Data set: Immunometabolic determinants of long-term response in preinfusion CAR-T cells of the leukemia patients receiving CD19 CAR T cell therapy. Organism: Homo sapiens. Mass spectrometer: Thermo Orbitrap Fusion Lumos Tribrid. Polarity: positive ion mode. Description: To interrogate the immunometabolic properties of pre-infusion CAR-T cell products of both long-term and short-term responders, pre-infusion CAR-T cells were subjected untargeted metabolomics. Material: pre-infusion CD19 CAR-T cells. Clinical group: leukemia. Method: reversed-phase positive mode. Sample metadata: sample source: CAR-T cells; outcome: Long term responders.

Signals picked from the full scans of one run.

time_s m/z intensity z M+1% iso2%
553 586.4532 2.4e5 - - -
553 748.6155 2.1e5 - - -
553 816.6433 2.1e5 - - -
553 882.4920 1.9e5 - - -
553 795.5721 1.7e5 - - -
553 502.3487 1.6e5 - - -
554 140.0817 9.9e5 - - -
554 110.0712 7.2e5 - - -
554 113.0708 7.1e5 - - -
554 367.2457 5.6e5 1 21 -
554 163.0977 5.5e5 - - -
554 179.0928 3.3e5 - - -
554 480.3354 1.8e5 - - -
555 345.2636 7.2e5 1 20 -
555 273.2061 2.5e5 - - -
555 362.2903 3.4e5 1 28 -
555 762.5576 2.1e5 - - -
556 718.5334 7.6e5 1 34 -
556 705.5824 4.6e5 - - -
556 498.4004 3.3e5 - - -
556 405.3194 3.2e5 - - -
556 801.6193 2.5e5 - - -
556 688.5211 2.2e5 - - -
556 497.3438 2.2e5 - - -
556 838.6302 2.1e5 - - -
556 898.6093 1.9e5 - - -
556 161.0821 1.9e5 - - -
556 689.5597 1.7e5 - - -
556 328.3212 1.7e5 - - -
556 181.1085 1.7e5 - - -
556 764.6010 1.6e5 - - -
556 546.4884 5.2e5 1 35 -
556 454.3741 3.0e5 - - -
556 854.5799 2.9e5 - - -
557 228.2323 5.7e5 1 17 -
557 373.2950 4.4e5 - - -
557 324.2899 4.0e5 - - -
558 416.3526 8.1e5 1 29 -
558 674.5051 7.7e5 1 42 -
558 390.3216 7.0e5 1 34 -
